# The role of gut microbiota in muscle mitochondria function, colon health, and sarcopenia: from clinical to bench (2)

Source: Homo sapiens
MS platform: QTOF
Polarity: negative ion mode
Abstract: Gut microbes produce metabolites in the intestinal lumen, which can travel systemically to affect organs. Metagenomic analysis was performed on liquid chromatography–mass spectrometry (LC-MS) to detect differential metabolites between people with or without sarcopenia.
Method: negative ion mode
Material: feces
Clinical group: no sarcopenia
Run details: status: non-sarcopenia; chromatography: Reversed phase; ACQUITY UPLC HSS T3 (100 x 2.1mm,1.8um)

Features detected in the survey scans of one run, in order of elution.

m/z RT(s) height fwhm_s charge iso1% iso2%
363.942 330 3.5e2 16 - - -
253.827 330 2.4e2 9 - - -
345.228 331 1.1e3 3 - - -
510.175 331 1.1e3 3 1 29 -
447.180 331 6.3e2 3 - - -
483.157 331 3.7e2 2 - - -
981.015 331 3.4e2 11 - - -
158.847 331 2.9e2 8 - - -
203.832 331 5.3e2 65 - - -
110.984 331 3.0e2 4 - - -
376.102 332 8.8e2 3 - - -
387.200 332 5.0e2 4 - - -
468.258 332 2.7e2 2 - - -
405.263 333 1.3e3 4 1 27 -
531.294 333 6.9e2 3 - - -
441.240 333 6.3e2 4 - - -
456.270 334 3.0e2 3 - - -
513.175 334 5.0e2 2 - - -
555.256 335 5.9e2 7 - - -
220.846 335 4.6e2 41 - - -
438.999 335 8.6e2 3 - - -
503.335 335 5.8e2 5 - - -
210.950 335 5.6e2 25 - - -
241.144 335 4.8e2 47 - - -
429.250 335 4.2e2 2 - - -
379.211 335 3.7e2 3 - - -
312.137 336 1.1e3 3 - - -
437.001 336 8.7e2 3 - - -
401.025 336 8.5e2 3 - - -
403.021 336 6.5e2 2 - - -
339.156 336 6.0e2 2 - - -
268.953 336 2.9e2 5 - - -
194.956 337 3.4e2 3 - - -
170.885 337 4.1e2 28 - - -
197.117 337 3.3e2 2 - - -
127.870 338 2.7e2 5 - - -
172.994 339 6.6e2 4 - - -
430.225 339 6.4e2 5 - - -
179.841 339 5.1e2 34 - - -
261.171 339 3.2e2 4 - - -
466.264 340 9.9e2 6 1 28 -
222.842 340 2.6e2 4 - - -
501.237 340 2.5e2 2 - - -
363.180 341 1.2e3 3 - - -
439.246 341 5.7e2 7 - - -
211.946 341 5.1e2 35 - - -
201.834 341 7.9e2 42 - - -
414.231 341 3.5e2 2 - - -
245.895 342 4.4e2 22 - - -
336.193 342 3.3e2 2 - - -
255.159 342 2.9e2 13 - - -
413.256 343 1.2e3 4 - - -
440.275 343 9.4e2 3 - - -
243.899 343 8.7e2 27 - - -
511.326 343 3.8e2 3 - - -
173.013 344 5.0e2 66 - - -
448.254 344 4.7e2 6 - - -
407.279 344 4.0e2 3 - - -
401.927 345 6.0e2 3 - - -
403.925 345 6.0e2 3 - - -
286.102 345 5.3e2 2 - - -
174.089 345 3.0e2 2 - - -
364.940 345 8.9e2 4 - - -
366.937 345 6.4e2 2 - - -
116.050 345 5.3e2 2 - - -
218.079 345 5.0e2 2 - - -
183.139 345 4.2e2 6 - - -
121.029 345 3.2e2 2 - - -
127.113 345 9.1e2 36 - - -
160.110 345 5.4e2 3 - - -
421.235 346 3.9e2 5 - - -
177.845 346 3.7e2 17 - - -
201.113 346 7.5e2 3 - - -
414.230 346 7.4e2 3 - - -
243.160 346 3.8e2 19 - - -
283.117 347 4.5e2 2 - - -
363.941 347 3.8e2 5 - - -
641.353 347 3.8e2 3 - - -
253.827 347 3.3e2 11 - - -
257.176 347 3.2e2 13 - - -
141.128 348 3.1e2 6 - - -
256.822 348 4.5e2 3 - - -
158.847 349 3.2e2 6 - - -
405.284 349 4.2e2 3 - - -
981.016 350 3.0e2 27 - - -
455.959 350 3.4e2 2 - - -
319.095 351 1.1e3 3 - - -
107.051 351 9.4e2 3 - - -
189.055 351 8.7e2 3 - - -
355.071 351 5.2e2 3 - - -
165.056 351 4.5e2 2 - - -
485.252 351 4.5e2 3 - - -
684.119 351 3.8e2 2 - - -
429.194 351 3.5e2 3 - - -
425.972 351 3.4e2 3 - - -
218.006 351 2.5e2 7 - - -
382.089 351 6.8e2 2 - - -
118.919 351 3.9e2 6 - - -
393.194 352 1.1e3 11 - - -
407.279 352 8.4e2 3 - - -
410.193 352 4.3e2 4 - - -
520.908 352 2.3e2 3 - - -
514.284 353 9.8e2 3 1 35 -
401.087 354 4.6e2 2 - - -
187.094 354 4.0e2 4 - - -
409.259 354 4.0e2 3 - - -
177.845 354 3.0e2 6 - - -
178.834 355 6.3e2 55 - - -
141.868 355 9.2e2 50 - - -
143.866 356 6.6e2 74 - - -
414.231 356 4.7e2 5 - - -
153.868 356 2.8e2 3 - - -
194.956 357 4.5e2 21 - - -
166.866 357 4.2e2 13 - - -
258.818 357 3.5e2 16 - - -
257.175 357 3.4e2 13 - - -
609.326 357 4.7e2 3 - - -
110.984 357 3.2e2 3 - - -
136.891 357 3.1e2 2 - - -
253.827 358 3.7e2 9 - - -
222.831 358 4.4e2 21 - - -
397.167 358 4.4e2 10 - - -
497.179 359 6.5e2 3 - - -
323.183 359 4.6e2 3 - - -
217.850 359 4.2e2 49 - - -
211.000 359 3.4e2 10 - - -
203.832 359 5.2e2 82 - - -
426.066 359 4.2e2 3 - - -
268.953 359 3.4e2 25 - - -
410.196 359 2.8e2 2 - - -
428.062 360 3.0e2 2 - - -
393.277 360 2.6e2 3 - - -
223.840 361 6.7e2 65 - - -
527.295 361 6.5e2 3 - - -
562.268 361 5.2e2 2 - - -
503.335 362 4.4e2 3 - - -
363.941 362 4.0e2 13 - - -
397.205 362 6.9e2 4 - - -
311.998 362 3.9e2 14 - - -
520.908 362 2.6e2 10 - - -
211.134 363 5.2e2 3 - - -
167.144 363 3.7e2 3 - - -
364.938 363 2.6e2 6 - - -
394.243 363 5.6e2 5 - - -
251.126 363 5.2e2 2 - - -
493.315 363 3.7e2 2 - - -
395.244 363 3.4e2 2 - - -
177.845 363 3.1e2 6 - - -
448.305 364 9.2e2 3 - - -
188.137 364 7.7e2 25 - - -
269.137 364 3.1e2 8 - - -
446.289 364 4.9e2 2 - - -
407.279 365 3.6e2 3 - - -
224.826 365 3.8e2 67 - - -
495.331 366 6.3e2 3 - - -
405.264 366 4.3e2 2 - - -
429.284 366 7.5e2 4 - - -
125.874 367 3.8e2 19 - - -
218.877 367 3.0e2 2 - - -
287.222 368 8.7e2 3 - - -
403.269 368 6.4e2 4 - - -
371.880 369 8.3e2 3 - - -
256.025 369 4.9e2 2 - - -
373.878 369 7.5e2 3 - - -
442.207 369 5.7e2 5 - - -
255.159 369 3.0e2 3 - - -
119.037 370 3.2e2 5 - - -
298.145 370 1.2e3 4 - - -
343.129 371 4.8e2 4 - - -
405.263 371 4.2e2 2 - - -
456.112 371 2.7e2 2 - - -
197.930 371 2.7e2 7 - - -
537.287 371 6.6e2 7 - - -
391.178 372 4.0e2 15 - - -
179.841 372 3.4e2 20 - - -
369.223 372 4.5e2 8 - - -
981.015 372 3.4e2 25 - - -
393.276 372 3.3e2 2 - - -
414.230 372 2.6e2 2 - - -
211.095 373 1.1e3 3 - - -
287.081 373 8.6e2 3 - - -
290.056 373 5.5e2 2 - - -
255.159 374 3.9e2 11 - - -
401.199 374 2.9e2 3 - - -
249.014 374 6.0e2 3 - - -
336.136 375 9.0e2 3 - - -
363.155 375 8.2e2 3 - - -
461.001 375 5.6e2 3 - - -
425.023 375 4.8e2 2 - - -
204.030 375 3.6e2 2 - - -
138.020 375 2.7e2 4 - - -
462.998 375 6.1e2 3 - - -
253.826 376 3.7e2 4 - - -
243.160 376 3.4e2 22 - - -
159.045 376 2.8e2 2 - - -
299.186 376 7.6e2 3 - - -
520.907 376 3.2e2 4 - - -
248.097 377 3.6e2 2 - - -
158.847 377 2.7e2 6 - - -
503.336 377 7.4e2 3 - - -
